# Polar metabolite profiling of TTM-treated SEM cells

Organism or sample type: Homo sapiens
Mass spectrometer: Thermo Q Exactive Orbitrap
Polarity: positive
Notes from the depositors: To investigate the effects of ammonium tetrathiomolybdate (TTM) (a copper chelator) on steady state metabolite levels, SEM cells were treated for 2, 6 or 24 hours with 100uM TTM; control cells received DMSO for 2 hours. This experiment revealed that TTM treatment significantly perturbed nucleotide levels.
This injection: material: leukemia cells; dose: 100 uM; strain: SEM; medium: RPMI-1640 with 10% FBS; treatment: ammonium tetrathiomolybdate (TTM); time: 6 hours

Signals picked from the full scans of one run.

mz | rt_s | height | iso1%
790.563 | 81 | 4.4e6 | 50
904.593 | 81 | 2.9e6 | 56
836.547 | 81 | 2.0e6 | 49
838.561 | 81 | 2.0e6 | 54
627.536 | 81 | 1.6e6 | 46
788.545 | 81 | 1.2e6 | 63
906.607 | 82 | 1.8e6 | 48
732.342 | 82 | 1.4e6 | 35
84.507 | 82 | 1.3e6 | -
880.591 | 82 | 1.2e6 | 61
780.556 | 83 | 3.8e6 | -
750.543 | 83 | 2.9e6 | 48
854.571 | 83 | 2.9e6 | 49
804.553 | 83 | 1.5e6 | 57
794.569 | 83 | 1.3e6 | -
776.556 | 83 | 1.2e6 | 59
695.360 | 83 | 1.2e6 | 48
722.513 | 83 | 1.2e6 | 41
674.288 | 83 | 1.2e6 | 37
748.526 | 83 | 1.2e6 | 55
654.334 | 83 | 1.1e6 | 43
762.530 | 83 | 1.0e6 | 50
385.274 | 83 | 9.8e5 | -
808.587 | 84 | 2.0e7 | 53
832.587 | 84 | 1.2e7 | 53
782.571 | 84 | 1.1e7 | -
806.571 | 84 | 1.1e7 | 46
768.554 | 84 | 4.7e6 | -
836.616 | 84 | 4.6e6 | -
752.560 | 84 | 4.4e6 | -
856.586 | 84 | 3.1e6 | 62
766.539 | 84 | 2.9e6 | -
700.573 | 84 | 2.6e6 | -
724.529 | 84 | 2.6e6 | 46
830.571 | 84 | 2.0e6 | -
792.555 | 84 | 1.8e6 | 64
795.611 | 84 | 1.7e6 | -
538.521 | 84 | 1.6e6 | 39
87.398 | 84 | 1.6e6 | -
792.592 | 84 | 1.6e6 | -
748.581 | 84 | 1.3e6 | -
778.575 | 84 | 1.2e6 | -
860.617 | 84 | 1.2e6 | 56
184.074 | 85 | 1.4e6 | -
772.586 | 88 | 4.4e6 | 52
774.601 | 88 | 3.5e6 | 52
837.621 | 88 | 2.1e6 | -
781.560 | 88 | 2.0e6 | -
862.628 | 88 | 1.7e6 | 46
766.575 | 88 | 1.7e6 | 50
81.394 | 88 | 1.6e6 | -
767.542 | 88 | 1.5e6 | -
796.585 | 88 | 1.2e6 | -
384.773 | 88 | 9.9e5 | -
760.586 | 89 | 9.2e7 | 45
786.602 | 89 | 7.5e7 | 49
732.555 | 89 | 4.4e7 | 45
788.617 | 89 | 3.8e7 | 45
758.571 | 89 | 3.5e7 | 46
810.602 | 89 | 1.9e7 | 54
784.586 | 89 | 1.6e7 | 48
704.580 | 89 | 1.2e7 | 33
834.602 | 89 | 9.5e6 | 50
812.617 | 89 | 9.3e6 | 48
746.571 | 89 | 7.4e6 | 47
706.540 | 89 | 6.9e6 | 45
718.576 | 89 | 6.6e6 | 49
814.633 | 89 | 6.2e6 | 46
783.574 | 89 | 5.3e6 | -
744.556 | 89 | 5.3e6 | 49
744.592 | 89 | 3.6e6 | 49
772.623 | 89 | 3.5e6 | -
84.509 | 89 | 3.5e6 | -
756.555 | 89 | 3.4e6 | 52
796.622 | 89 | 3.3e6 | 48
794.607 | 89 | 3.1e6 | -
704.526 | 89 | 3.1e6 | 46
768.591 | 89 | 2.9e6 | 51
87.400 | 89 | 2.7e6 | -
718.540 | 89 | 2.3e6 | 44
769.558 | 89 | 2.2e6 | -
770.606 | 89 | 2.1e6 | 52
84.508 | 89 | 2.0e6 | -
770.569 | 89 | 2.0e6 | 49
838.633 | 89 | 2.0e6 | 59
753.563 | 89 | 1.9e6 | 76
716.560 | 89 | 1.8e6 | 58
800.617 | 89 | 1.6e6 | -
84.621 | 89 | 1.5e6 | -
844.653 | 89 | 1.4e6 | 53
87.511 | 89 | 1.3e6 | -
84.285 | 89 | 1.3e6 | -
731.607 | 89 | 1.2e6 | 40
87.624 | 89 | 1.1e6 | -
81.393 | 89 | 9.9e5 | -
819.643 | 89 | 9.8e5 | -
746.608 | 90 | 8.5e6 | 46
730.540 | 90 | 6.2e6 | 48
87.398 | 90 | 1.8e6 | -
798.601 | 90 | 1.3e6 | 39
399.251 | 90 | 1.2e6 | 24
814.689 | 90 | 1.0e6 | -
393.287 | 91 | 1.4e7 | 23
434.313 | 91 | 8.6e6 | 29
376.260 | 91 | 6.7e6 | 26
703.576 | 92 | 2.6e7 | -
421.318 | 92 | 4.7e6 | 25
774.638 | 92 | 3.2e6 | 48
442.038 | 92 | 3.0e6 | -
701.558 | 92 | 2.1e6 | -
818.640 | 92 | 1.6e6 | -
675.544 | 92 | 1.4e6 | 58
706.593 | 92 | 1.4e6 | -
773.626 | 92 | 1.4e6 | -
483.065 | 92 | 1.3e6 | 25
530.290 | 92 | 1.3e6 | 37
149.060 | 93 | 1.2e7 | 10
474.011 | 93 | 3.2e6 | 18
315.123 | 94 | 3.4e6 | -
332.150 | 94 | 2.4e6 | 18
311.186 | 94 | 1.5e6 | 18
360.181 | 97 | 3.1e6 | -
269.175 | 97 | 2.1e6 | -
251.165 | 98 | 3.3e6 | 20
524.373 | 98 | 2.2e6 | 29
522.357 | 98 | 1.7e6 | -
163.076 | 98 | 1.7e6 | -
280.137 | 98 | 1.6e6 | 24
496.341 | 102 | 1.4e6 | 28
264.079 | 102 | 1.2e6 | 18
380.165 | 104 | 2.0e6 | -
335.107 | 105 | 2.3e6 | 21
160.043 | 106 | 1.8e6 | -
251.186 | 106 | 1.8e6 | 11
393.160 | 106 | 1.4e6 | 23
813.685 | 107 | 1.8e6 | -
226.181 | 108 | 1.2e6 | -
459.069 | 127 | 2.0e6 | -
517.123 | 127 | 1.2e6 | 27
360.363 | 134 | 1.1e7 | 26
239.149 | 134 | 2.5e6 | 12
192.160 | 137 | 4.4e6 | 11
153.103 | 142 | 1.3e6 | 7
195.123 | 143 | 6.7e6 | 8
334.339 | 143 | 1.4e6 | -
114.092 | 143 | 1.3e6 | -
167.082 | 147 | 1.1e7 | 9
125.071 | 152 | 4.3e6 | 7
198.077 | 152 | 1.6e6 | 12
332.332 | 153 | 5.1e7 | 25
151.097 | 157 | 1.8e6 | 9
157.098 | 160 | 1.5e6 | 9
169.098 | 161 | 5.6e6 | 9
221.056 | 161 | 3.1e6 | 12
187.061 | 161 | 2.2e6 | -
212.056 | 161 | 1.8e6 | 11
138.055 | 161 | 1.1e6 | 10
79.021 | 167 | 1.9e7 | -
83.061 | 168 | 7.6e6 | 4
417.022 | 168 | 1.1e6 | 24
155.082 | 169 | 8.2e7 | 7
137.071 | 171 | 7.1e6 | 8
184.061 | 171 | 1.7e6 | -
475.075 | 171 | 1.1e6 | -
304.300 | 172 | 3.2e7 | 21
79.021 | 172 | 1.9e7 | 3
123.056 | 172 | 3.1e6 | -
324.065 | 172 | 1.1e6 | 16
179.082 | 173 | 1.1e6 | 14
140.071 | 173 | 1.1e6 | -
141.066 | 179 | 5.7e6 | 7
111.092 | 179 | 1.8e6 | 8
246.170 | 179 | 1.1e6 | -
126.055 | 183 | 5.9e6 | 7
201.087 | 187 | 9.9e5 | -
243.113 | 188 | 2.4e6 | 7
139.087 | 190 | 3.3e6 | 9
289.092 | 191 | 2.3e6 | 15
127.039 | 191 | 1.9e6 | -
121.076 | 193 | 2.9e6 | 9
185.093 | 194 | 2.0e8 | 9
477.951 | 194 | 3.3e6 | 16
186.090 | 194 | 1.3e6 | -
207.074 | 194 | 1.3e6 | -
167.082 | 196 | 1.6e7 | 9
149.071 | 196 | 6.4e6 | 8
185.101 | 196 | 1.3e6 | -
120.069 | 196 | 1.1e6 | -
221.093 | 197 | 2.3e6 | 15
487.006 | 197 | 1.5e6 | -
187.097 | 198 | 1.0e6 | -
239.103 | 199 | 1.7e6 | 14
232.155 | 201 | 6.7e6 | 13
113.067 | 201 | 1.0e6 | -
474.011 | 202 | 7.2e6 | 19
79.021 | 202 | 6.0e6 | -
170.082 | 202 | 3.7e6 | -
878.880 | 202 | 3.3e6 | -
468.905 | 202 | 1.3e6 | 16
113.071 | 203 | 1.7e8 | 6
